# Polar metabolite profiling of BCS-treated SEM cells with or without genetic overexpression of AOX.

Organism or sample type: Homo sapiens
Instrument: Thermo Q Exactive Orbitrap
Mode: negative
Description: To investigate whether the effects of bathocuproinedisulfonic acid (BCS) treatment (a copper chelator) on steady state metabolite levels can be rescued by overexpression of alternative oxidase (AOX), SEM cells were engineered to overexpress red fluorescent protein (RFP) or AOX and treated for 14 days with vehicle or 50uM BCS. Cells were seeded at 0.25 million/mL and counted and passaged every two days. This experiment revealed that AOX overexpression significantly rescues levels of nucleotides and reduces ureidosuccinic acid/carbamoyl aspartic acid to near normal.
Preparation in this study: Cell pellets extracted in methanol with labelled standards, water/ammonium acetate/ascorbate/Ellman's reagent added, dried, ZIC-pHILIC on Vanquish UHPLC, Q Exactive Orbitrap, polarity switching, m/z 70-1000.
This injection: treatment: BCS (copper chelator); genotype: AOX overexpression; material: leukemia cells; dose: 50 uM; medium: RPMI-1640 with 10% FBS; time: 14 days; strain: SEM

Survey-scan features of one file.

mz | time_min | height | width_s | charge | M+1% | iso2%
93.019 | 16.73 | 6.5e4 | 84 | - | - | -
250.947 | 16.78 | 1.3e5 | 138 | - | - | -
111.009 | 16.86 | 4.5e5 | 6 | - | - | -
180.958 | 16.99 | 6.0e4 | 187 | - | - | -
112.988 | 17.01 | 1.5e5 | 9 | - | - | -
89.024 | 17.04 | 6.8e5 | 28 | - | - | -
111.009 | 17.04 | 4.4e5 | 14 | - | - | -
75.009 | 17.04 | 3.7e5 | 23 | - | - | -
75.009 | 17.14 | 3.4e5 | 8 | - | - | -
111.009 | 17.25 | 4.4e5 | 6 | - | - | -
128.035 | 17.25 | 3.3e5 | 151 | - | - | -
112.988 | 17.25 | 1.3e5 | 6 | - | - | -
134.046 | 17.38 | 6.7e4 | 270 | - | - | -
89.024 | 17.41 | 6.9e5 | 16 | - | - | -
111.009 | 17.41 | 5.0e5 | 11 | - | - | -
105.019 | 17.41 | 3.7e5 | 77 | - | - | -
75.009 | 17.41 | 3.3e5 | 20 | - | - | -
172.970 | 17.43 | 1.1e5 | 94 | - | - | -
254.919 | 17.46 | 7.6e4 | 78 | - | - | -
335.017 | 17.48 | 8.2e4 | 70 | - | - | -
396.960 | 17.54 | 1.0e5 | 30 | 1 | 14 | -
154.960 | 17.54 | 6.8e4 | 114 | - | - | -
394.965 | 17.58 | 1.1e6 | 34 | 1 | 16 | -
75.009 | 17.59 | 3.1e5 | 6 | - | - | -
112.988 | 17.61 | 9.8e4 | 8 | - | - | -
204.913 | 17.61 | 8.1e4 | 81 | - | - | -
111.009 | 17.64 | 4.3e5 | 80 | - | - | -
89.024 | 17.69 | 6.9e5 | 14 | - | - | -
94.993 | 17.69 | 2.3e5 | 103 | - | - | -
114.020 | 17.74 | 8.2e4 | 323 | - | - | -
75.009 | 17.80 | 3.3e5 | 82 | - | - | -
144.975 | 17.80 | 2.5e5 | 6 | - | - | -
89.024 | 17.82 | 6.3e5 | 49 | - | - | -
127.003 | 17.85 | 1.8e5 | 16 | - | - | -
438.929 | 17.85 | 7.2e4 | 7 | - | - | -
93.019 | 17.85 | 6.1e4 | 28 | - | - | -
200.957 | 17.87 | 1.2e5 | 8 | - | - | -
895.707 | 17.87 | 9.6e4 | 6 | - | - | -
966.017 | 17.87 | 9.2e4 | 6 | - | - | -
229.024 | 17.87 | 7.8e4 | 6 | - | - | -
201.113 | 17.87 | 6.0e4 | 320 | - | - | -
138.014 | 17.87 | 5.8e4 | 137 | - | - | -
115.003 | 17.90 | 1.0e5 | 6 | - | - | -
163.015 | 17.90 | 9.6e4 | 6 | - | - | -
86.025 | 17.90 | 8.2e4 | 175 | - | - | -
100.040 | 17.90 | 7.5e4 | 324 | - | - | -
222.915 | 17.90 | 6.3e4 | 9 | - | - | -
138.020 | 17.92 | 1.0e6 | 53 | - | - | -
122.962 | 17.92 | 1.8e5 | 9 | - | - | -
188.948 | 17.92 | 1.6e5 | 6 | - | - | -
418.865 | 17.92 | 6.8e4 | 3 | - | - | -
188.930 | 17.94 | 2.7e5 | 9 | - | - | -
98.025 | 17.94 | 1.2e5 | 329 | - | - | -
120.972 | 17.94 | 1.2e5 | 15 | - | - | -
460.824 | 17.94 | 1.1e5 | 10 | - | - | -
600.816 | 17.94 | 8.6e4 | 6 | - | - | -
76.200 | 17.94 | 6.8e4 | 7 | - | - | -
79.865 | 17.97 | 1.9e5 | 9 | - | - | -
311.938 | 17.97 | 1.4e5 | 8 | - | - | -
74.962 | 17.97 | 9.8e4 | 9 | - | - | -
246.898 | 17.99 | 8.4e5 | 18 | - | - | -
392.855 | 17.99 | 4.4e5 | 19 | - | - | -
124.001 | 17.99 | 3.0e5 | 10 | - | - | -
162.966 | 17.99 | 3.0e5 | 9 | - | - | -
182.923 | 17.99 | 2.7e5 | 23 | - | - | -
394.852 | 17.99 | 2.4e5 | 7 | - | - | -
82.086 | 17.99 | 1.2e5 | 15 | - | - | -
84.991 | 17.99 | 1.1e5 | 22 | - | - | -
141.017 | 17.99 | 1.0e5 | 7 | - | - | -
138.999 | 17.99 | 1.0e5 | 7 | - | - | -
661.774 | 17.99 | 1.0e5 | 16 | - | - | -
458.910 | 17.99 | 9.6e4 | 6 | - | - | -
241.217 | 17.99 | 8.1e4 | 3 | - | - | -
334.734 | 17.99 | 7.4e4 | 3 | - | - | -
352.945 | 17.99 | 6.8e4 | 3 | - | - | -
526.827 | 18.01 | 8.6e5 | 16 | - | - | -
286.890 | 18.01 | 6.1e5 | 21 | - | - | -
696.774 | 18.01 | 2.6e5 | 16 | - | - | -
654.792 | 18.01 | 2.1e5 | 16 | - | - | -
403.878 | 18.01 | 1.3e5 | 18 | - | - | -
483.873 | 18.01 | 1.2e5 | 19 | - | - | -
648.120 | 18.01 | 9.7e4 | 15 | - | - | -
590.813 | 18.01 | 7.0e4 | 6 | - | - | -
441.863 | 18.02 | 1.2e6 | 22 | - | - | -
164.978 | 18.02 | 8.9e5 | 32 | - | - | -
362.891 | 18.02 | 7.7e5 | 22 | - | - | -
180.926 | 18.02 | 6.8e5 | 25 | - | - | -
269.958 | 18.02 | 6.6e5 | 26 | - | - | -
122.970 | 18.02 | 5.9e5 | 6 | - | - | -
898.210 | 18.02 | 3.6e5 | 13 | - | - | -
288.887 | 18.02 | 3.0e5 | 15 | - | - | -
458.826 | 18.02 | 2.9e5 | 19 | - | - | -
408.883 | 18.02 | 2.6e5 | 15 | - | - | -
99.006 | 18.02 | 2.5e5 | 26 | - | - | -
845.730 | 18.02 | 2.3e5 | 13 | - | - | -
580.313 | 18.02 | 2.1e5 | 15 | 2 | 67 | -
878.715 | 18.02 | 1.8e5 | 16 | - | - | -
156.955 | 18.02 | 1.8e5 | 19 | - | - | -
165.973 | 18.02 | 1.7e5 | 9 | - | - | -
162.905 | 18.02 | 1.5e5 | 13 | - | - | -
646.791 | 18.02 | 1.3e5 | 19 | - | - | -
284.958 | 18.02 | 1.3e5 | 13 | - | - | -
661.450 | 18.02 | 9.6e4 | 10 | - | - | -
298.047 | 18.02 | 9.5e4 | 3 | - | - | -
348.911 | 18.02 | 6.3e4 | 7 | - | - | -
352.862 | 18.04 | 4.7e5 | 21 | - | - | -
468.855 | 18.04 | 4.5e5 | 22 | - | - | -
588.835 | 18.04 | 3.8e5 | 21 | - | - | -
400.923 | 18.04 | 2.0e5 | 22 | - | - | -
294.938 | 18.04 | 1.9e5 | 25 | - | - | -
400.825 | 18.04 | 1.8e5 | 22 | - | - | -
294.876 | 18.04 | 1.8e5 | 19 | - | - | -
334.938 | 18.04 | 1.7e5 | 25 | - | - | -
498.818 | 18.04 | 1.7e5 | 19 | - | - | -
613.802 | 18.04 | 1.2e6 | 20 | - | - | -
82.975 | 18.04 | 9.3e5 | 26 | - | - | -
507.835 | 18.04 | 8.8e5 | 21 | - | - | -
873.383 | 18.04 | 6.6e5 | 13 | - | - | -
484.849 | 18.04 | 5.9e5 | 22 | - | - | -
480.852 | 18.04 | 5.5e5 | 23 | - | - | -
895.372 | 18.04 | 4.9e5 | 18 | - | - | -
826.734 | 18.04 | 3.9e5 | 21 | - | - | -
739.761 | 18.04 | 3.9e5 | 18 | - | - | -
772.750 | 18.04 | 3.7e5 | 18 | - | - | -
845.229 | 18.04 | 3.6e5 | 15 | - | - | -
203.986 | 18.04 | 3.5e5 | 28 | - | - | -
295.405 | 18.04 | 3.4e5 | 15 | - | - | -
294.921 | 18.04 | 3.3e5 | 26 | - | - | -
400.895 | 18.04 | 3.2e5 | 22 | - | - | -
567.831 | 18.04 | 3.1e5 | 12 | - | - | -
548.828 | 18.04 | 3.0e5 | 19 | - | - | -
188.948 | 18.04 | 2.8e5 | 12 | - | - | -
825.396 | 18.04 | 2.6e5 | 7 | - | - | -
878.214 | 18.04 | 2.6e5 | 18 | - | - | -
79.865 | 18.04 | 2.5e5 | 6 | - | - | -
354.859 | 18.04 | 2.4e5 | 11 | - | - | -
237.932 | 18.04 | 2.0e5 | 14 | - | - | -
220.918 | 18.04 | 2.0e5 | 12 | - | - | -
812.747 | 18.04 | 2.0e5 | 15 | - | - | -
103.413 | 18.04 | 1.9e5 | 10 | - | - | -
641.778 | 18.04 | 1.4e5 | 4 | - | - | -
70.313 | 18.04 | 1.3e5 | 16 | - | - | -
129.030 | 18.04 | 1.2e5 | 339 | - | - | -
294.769 | 18.04 | 9.6e4 | 10 | - | - | -
93.861 | 18.04 | 9.6e4 | 9 | - | - | -
87.974 | 18.04 | 9.2e4 | 9 | - | - | -
100.219 | 18.04 | 9.1e4 | 26 | - | - | -
500.815 | 18.04 | 8.5e4 | 7 | - | - | -
350.929 | 18.04 | 8.2e4 | 11 | - | - | -
312.939 | 18.04 | 6.1e4 | 3 | - | - | -
683.443 | 18.06 | 4.0e5 | 15 | - | - | -
309.951 | 18.06 | 3.9e5 | 25 | - | - | -
667.284 | 18.06 | 5.9e4 | 10 | - | - | -
482.871 | 18.07 | 1.4e6 | 22 | - | - | -
897.708 | 18.07 | 1.3e6 | 19 | - | - | -
758.758 | 18.07 | 1.3e6 | 21 | - | - | -
877.712 | 18.07 | 1.2e6 | 18 | - | - | -
202.952 | 18.07 | 1.2e6 | 28 | - | - | -
96.988 | 18.07 | 1.1e6 | 31 | - | - | -
825.732 | 18.07 | 1.1e6 | 18 | - | - | -
256.926 | 18.07 | 1.1e6 | 26 | - | - | -
144.975 | 18.07 | 1.1e6 | 34 | - | - | -
296.907 | 18.07 | 8.0e5 | 25 | - | - | -
277.924 | 18.07 | 7.7e5 | 16 | - | - | -
719.265 | 18.07 | 7.4e5 | 18 | - | - | -
522.862 | 18.07 | 6.7e5 | 22 | - | - | -
789.408 | 18.07 | 6.6e5 | 19 | - | - | -
402.884 | 18.07 | 6.5e5 | 21 | - | - | -
970.688 | 18.07 | 6.3e5 | 19 | - | - | -
164.964 | 18.07 | 6.1e5 | 29 | - | - | -
772.249 | 18.07 | 4.9e5 | 19 | - | - | -
508.836 | 18.07 | 4.8e5 | 18 | 1 | 23 | -
666.783 | 18.07 | 4.8e5 | 18 | - | - | -
123.971 | 18.07 | 4.0e5 | 31 | - | - | -
171.960 | 18.07 | 3.9e5 | 28 | - | - | -
269.928 | 18.07 | 3.7e5 | 22 | - | - | -
343.897 | 18.07 | 3.1e5 | 16 | - | - | -
726.779 | 18.07 | 2.8e5 | 16 | - | - | -
673.799 | 18.07 | 2.8e5 | 12 | - | - | -
246.942 | 18.07 | 2.1e5 | 16 | - | - | -
706.783 | 18.07 | 2.0e5 | 13 | - | - | -
779.762 | 18.07 | 2.0e5 | 18 | - | - | -
832.743 | 18.07 | 1.8e5 | 6 | - | - | -
372.894 | 18.07 | 1.7e5 | 22 | - | - | -
191.950 | 18.07 | 1.6e5 | 9 | - | - | -
136.983 | 18.07 | 1.5e5 | 26 | - | - | -
363.886 | 18.07 | 1.5e5 | 19 | - | - | -
315.401 | 18.07 | 1.4e5 | 10 | - | - | -
73.978 | 18.07 | 1.3e5 | 12 | - | - | -
310.877 | 18.07 | 9.0e4 | 4 | - | - | -
72.535 | 18.07 | 8.0e4 | 9 | - | - | -
392.937 | 18.07 | 8.0e4 | 11 | - | - | -
697.108 | 18.07 | 6.3e4 | 10 | - | - | -
453.850 | 18.09 | 1.2e6 | 20 | - | - | -
296.920 | 18.09 | 8.1e5 | 23 | - | - | -
633.296 | 18.09 | 5.7e5 | 16 | - | - | -
574.820 | 18.09 | 1.3e5 | 22 | - | - | -
314.900 | 18.09 | 1.3e6 | 23 | - | - | -
189.943 | 18.09 | 8.7e5 | 29 | - | - | -
442.864 | 18.09 | 6.3e5 | 23 | - | - | -
950.692 | 18.09 | 6.2e5 | 19 | - | - | -
754.087 | 18.09 | 5.9e5 | 13 | - | - | -
983.677 | 18.09 | 5.1e5 | 16 | - | - | -
767.418 | 18.09 | 4.8e5 | 18 | - | - | -
792.245 | 18.09 | 4.5e5 | 19 | - | - | -
91.639 | 18.09 | 4.1e5 | 19 | - | - | -
759.765 | 18.09 | 3.3e5 | 18 | - | - | -
124.972 | 18.09 | 2.9e5 | 32 | - | - | -
248.895 | 18.09 | 2.6e5 | 15 | - | - | -
754.422 | 18.09 | 2.5e5 | 7 | - | - | -
789.741 | 18.09 | 2.4e5 | 16 | - | - | -
134.973 | 18.09 | 2.0e5 | 31 | - | - | -
271.945 | 18.09 | 1.8e5 | 9 | - | - | -
185.976 | 18.09 | 1.7e5 | 26 | - | - | -
91.638 | 18.09 | 1.7e5 | 22 | - | - | -
242.947 | 18.09 | 1.7e5 | 16 | - | - | -
720.769 | 18.09 | 1.6e5 | 18 | - | - | -
138.999 | 18.09 | 1.3e5 | 16 | - | - | -
527.330 | 18.09 | 1.1e5 | 8 | - | - | -
73.727 | 18.09 | 9.4e4 | 26 | - | - | -
449.861 | 18.09 | 9.1e4 | 13 | - | - | -
83.726 | 18.09 | 8.7e4 | 23 | - | - | -
412.886 | 18.09 | 8.3e4 | 15 | - | - | -
293.919 | 18.09 | 6.4e4 | 10 | - | - | -
336.900 | 18.11 | 9.0e5 | 24 | - | - | -
560.317 | 18.11 | 4.7e5 | 18 | 2 | 65 | -
454.351 | 18.11 | 2.0e5 | 16 | - | - | -
684.111 | 18.11 | 7.5e4 | 7 | - | - | -
368.384 | 18.11 | 1.3e6 | 19 | 2 | 52 | -
908.710 | 18.11 | 1.0e6 | 18 | - | - | -
272.921 | 18.11 | 9.5e5 | 12 | - | - | -
348.888 | 18.11 | 8.4e5 | 19 | - | - | -
163.963 | 18.11 | 7.5e5 | 29 | - | - | -
686.280 | 18.11 | 5.4e5 | 16 | - | - | -
613.300 | 18.11 | 4.9e5 | 20 | - | - | -
614.803 | 18.11 | 3.9e5 | 18 | - | - | -
633.797 | 18.11 | 3.5e5 | 16 | - | - | -
150.962 | 18.11 | 3.5e5 | 28 | - | - | -
182.989 | 18.11 | 2.8e5 | 23 | - | - | -
176.976 | 18.11 | 2.5e5 | 28 | - | - | -
163.015 | 18.11 | 2.0e5 | 18 | - | - | -
257.921 | 18.11 | 1.6e5 | 16 | - | - | -
168.962 | 18.11 | 1.5e5 | 22 | - | - | -
127.003 | 18.11 | 1.4e5 | 9 | - | - | -
82.087 | 18.11 | 1.3e5 | 13 | - | - | -
205.974 | 18.11 | 9.5e4 | 18 | - | - | -
228.955 | 18.13 | 1.5e5 | 29 | - | - | -
417.902 | 18.13 | 1.3e5 | 15 | - | - | -
440.923 | 18.13 | 1.2e5 | 25 | - | - | -
864.723 | 18.14 | 8.8e5 | 21 | 1 | 22 | -
190.955 | 18.14 | 8.5e5 | 29 | - | - | -
666.282 | 18.14 | 7.0e5 | 15 | - | - | -
838.062 | 18.14 | 6.4e5 | 21 | - | - | -
739.261 | 18.14 | 5.6e5 | 19 | - | - | -
719.767 | 18.14 | 5.5e5 | 23 | - | - | -
825.230 | 18.14 | 5.3e5 | 12 | - | - | -
228.943 | 18.14 | 5.1e5 | 28 | - | - | -
334.917 | 18.14 | 2.6e5 | 13 | - | - | -
692.785 | 18.14 | 2.5e5 | 10 | - | - | -
898.709 | 18.14 | 2.5e5 | 7 | - | - | -
840.762 | 18.14 | 2.2e5 | 7 | - | - | -
140.934 | 18.14 | 1.8e5 | 22 | - | - | -
825.062 | 18.14 | 1.8e5 | 16 | - | - | -
297.914 | 18.14 | 1.7e5 | 18 | - | - | -
100.001 | 18.14 | 1.7e5 | 21 | - | - | -
73.978 | 18.14 | 1.4e5 | 7 | - | - | -
375.922 | 18.14 | 1.3e5 | 16 | - | - | -
85.752 | 18.14 | 1.1e5 | 9 | - | - | -
87.974 | 18.14 | 9.4e4 | 6 | - | - | -
417.861 | 18.14 | 7.6e4 | 6 | - | - | -
489.853 | 18.14 | 6.7e4 | 7 | - | - | -
620.814 | 18.16 | 2.4e5 | 16 | - | - | -
628.830 | 18.16 | 1.5e5 | 19 | - | - | -
387.879 | 18.16 | 6.0e4 | 6 | - | - | -
802.740 | 18.16 | 7.1e5 | 18 | - | - | -
190.943 | 18.16 | 6.2e5 | 26 | - | - | -
860.052 | 18.16 | 5.1e5 | 12 | - | - | -
732.094 | 18.16 | 4.7e5 | 12 | - | - | -
792.745 | 18.16 | 3.3e5 | 16 | - | - | -
124.001 | 18.16 | 3.1e5 | 12 | - | - | -
122.972 | 18.16 | 2.6e5 | 24 | - | - | -
294.890 | 18.16 | 2.5e5 | 23 | - | - | -
244.963 | 18.16 | 2.2e5 | 23 | - | - | -
944.027 | 18.16 | 2.2e5 | 12 | - | - | -
767.751 | 18.16 | 2.2e5 | 10 | - | - | -
838.396 | 18.16 | 2.1e5 | 13 | - | - | -
873.716 | 18.16 | 1.8e5 | 18 | - | - | -
683.777 | 18.16 | 1.7e5 | 15 | - | - | -
454.851 | 18.16 | 1.5e5 | 6 | - | - | -
230.947 | 18.16 | 1.3e5 | 6 | - | - | -
101.989 | 18.16 | 1.2e5 | 29 | - | - | -
909.714 | 18.16 | 1.0e5 | 7 | - | - | -
188.871 | 18.16 | 9.8e4 | 13 | - | - | -
469.852 | 18.16 | 8.3e4 | 9 | - | - | -
697.108 | 18.16 | 7.5e4 | 7 | - | - | -
188.948 | 18.19 | 2.8e5 | 12 | - | - | -
188.930 | 18.19 | 2.2e5 | 9 | - | - | -
82.973 | 18.19 | 1.7e5 | 28 | - | - | -
163.994 | 18.19 | 1.6e5 | 23 | - | - | -
188.956 | 18.19 | 1.3e5 | 13 | - | - | -
313.917 | 18.19 | 1.1e5 | 6 | - | - | -
76.200 | 18.19 | 8.1e4 | 9 | - | - | -
115.003 | 18.19 | 6.4e4 | 6 | - | - | -
122.963 | 18.21 | 1.7e5 | 7 | - | - | -
400.890 | 18.21 | 1.5e5 | 10 | - | - | -
311.938 | 18.21 | 8.6e4 | 10 | - | - | -
564.792 | 18.21 | 7.6e4 | 21 | - | - | -
314.918 | 18.21 | 6.9e4 | 3 | - | - | -
760.761 | 18.21 | 6.0e4 | 6 | - | - | -
188.931 | 18.24 | 1.8e5 | 12 | - | - | -
478.857 | 18.24 | 9.9e4 | 18 | - | - | -
315.401 | 18.24 | 9.0e4 | 4 | - | - | -
395.967 | 18.24 | 8.7e4 | 4 | - | - | -
218.968 | 18.24 | 7.7e4 | 9 | - | - | -
306.922 | 18.26 | 1.4e5 | 23 | - | - | -
167.961 | 18.26 | 3.3e5 | 19 | - | - | -
162.905 | 18.26 | 1.5e5 | 13 | - | - | -
228.916 | 18.26 | 1.5e5 | 9 | - | - | -
390.923 | 18.26 | 6.9e4 | 12 | - | - | -
168.961 | 18.29 | 1.5e5 | 9 | - | - | -
966.016 | 18.29 | 9.6e4 | 6 | - | - | -
162.967 | 18.31 | 2.8e5 | 10 | - | - | -
266.929 | 18.31 | 1.7e5 | 22 | - | - | -
163.015 | 18.31 | 1.0e5 | 7 | - | - | -
122.963 | 18.34 | 1.5e5 | 10 | - | - | -
191.950 | 18.34 | 6.4e4 | 9 | - | - | -
438.864 | 18.34 | 5.9e4 | 4 | - | - | -
200.957 | 18.36 | 1.2e5 | 19 | - | - | -
71.014 | 18.36 | 8.8e4 | 7 | - | - | -
246.929 | 18.36 | 6.1e4 | 13 | - | - | -
138.020 | 18.38 | 9.1e5 | 38 | - | - | -
843.386 | 18.38 | 6.9e4 | 6 | - | - | -
640.782 | 18.40 | 1.2e5 | 9 | - | - | -
355.873 | 18.41 | 2.6e5 | 10 | - | - | -
779.733 | 18.41 | 1.4e5 | 7 | - | - | -
852.714 | 18.41 | 9.8e4 | 6 | - | - | -
905.694 | 18.41 | 7.3e4 | 6 | - | - | -
668.764 | 18.41 | 6.1e4 | 14 | - | - | -
620.785 | 18.43 | 1.2e5 | 9 | 1 | 18 | -
408.855 | 18.44 | 3.2e5 | 10 | - | - | -
628.772 | 18.44 | 2.9e5 | 9 | - | - | -
375.869 | 18.44 | 2.1e5 | 11 | - | - | -
734.737 | 18.44 | 1.8e5 | 8 | - | - | -
726.749 | 18.44 | 1.6e5 | 9 | - | - | -
746.746 | 18.44 | 1.4e5 | 9 | - | - | -
693.765 | 18.44 | 1.3e5 | 8 | 1 | 18 | -
946.669 | 18.44 | 1.3e5 | 8 | - | - | -
673.768 | 18.44 | 1.2e5 | 9 | 1 | 22 | -
567.801 | 18.44 | 7.6e4 | 6 | - | - | -
418.839 | 18.44 | 7.2e4 | 10 | - | - | -
417.844 | 18.44 | 6.6e4 | 9 | - | - | -
522.805 | 18.45 | 4.0e5 | 9 | 1 | 6 | 9
562.799 | 18.45 | 2.2e5 | 11 | - | - | -
681.756 | 18.45 | 9.5e4 | 6 | - | - | -
350.870 | 18.46 | 1.4e6 | 9 | 1 | 3 | 5
416.842 | 18.46 | 1.1e6 | 9 | - | - | -
456.834 | 18.46 | 7.0e5 | 9 | - | - | -
840.705 | 18.46 | 2.2e5 | 9 | - | - | -
648.769 | 18.46 | 8.8e4 | 6 | 1 | 20 | -
284.898 | 18.46 | 8.0e4 | 9 | - | - | -
701.752 | 18.46 | 7.4e4 | 6 | - | - | -
432.873 | 18.46 | 6.0e4 | 9 | - | - | -
595.784 | 18.46 | 5.9e4 | 5 | - | - | -
363.859 | 18.48 | 8.2e4 | 7 | - | - | -
856.679 | 18.49 | 1.5e5 | 6 | - | - | -
750.713 | 18.49 | 1.1e5 | 6 | - | - | -
205.917 | 18.49 | 8.9e4 | 14 | - | - | -
656.755 | 18.49 | 8.4e4 | 5 | - | - | -
689.743 | 18.49 | 7.2e4 | 5 | - | - | -
220.944 | 18.49 | 7.0e4 | 17 | - | - | -
636.759 | 18.49 | 6.8e4 | 3 | - | - | -
742.723 | 18.49 | 6.8e4 | 6 | - | - | -
383.856 | 18.49 | 6.3e4 | 6 | - | - | -
538.779 | 18.51 | 1.8e5 | 8 | - | - | -
644.746 | 18.51 | 1.4e5 | 6 | - | - | -
578.773 | 18.51 | 1.1e5 | 6 | - | - | -
424.828 | 18.51 | 1.1e5 | 6 | 1 | 27 | -
286.916 | 18.51 | 1.0e5 | 11 | - | - | -
178.934 | 18.51 | 1.3e6 | 14 | - | - | -
432.815 | 18.51 | 5.3e5 | 8 | 1 | 6 | 11
472.808 | 18.51 | 2.7e5 | 9 | - | - | -
206.911 | 18.51 | 2.6e5 | 12 | - | - | -
180.932 | 18.51 | 1.0e5 | 12 | - | - | -
326.908 | 18.51 | 8.5e4 | 11 | - | - | -
766.687 | 18.51 | 7.4e4 | 6 | - | - | -
112.988 | 18.51 | 7.2e4 | 24 | - | - | -
872.651 | 18.51 | 6.8e4 | 6 | - | - | -
660.720 | 18.53 | 9.2e4 | 6 | - | - | -
554.755 | 18.54 | 1.8e5 | 7 | - | - | -
116.928 | 18.54 | 1.4e5 | 11 | - | - | -
200.942 | 18.54 | 1.2e5 | 18 | - | - | -
594.747 | 18.54 | 7.4e4 | 6 | - | - | -
366.844 | 18.56 | 5.6e5 | 9 | 1 | 4 | 16
488.782 | 18.56 | 1.9e5 | 8 | - | - | -
676.696 | 18.56 | 7.0e4 | 6 | 1 | 30 | 31
182.931 | 18.56 | 1.2e6 | 18 | - | - | -
326.851 | 18.56 | 9.5e5 | 9 | - | - | -
382.818 | 18.56 | 4.5e5 | 9 | - | - | -
448.789 | 18.56 | 3.6e5 | 8 | 1 | 6 | 20
570.729 | 18.56 | 1.3e5 | 7 | - | - | -
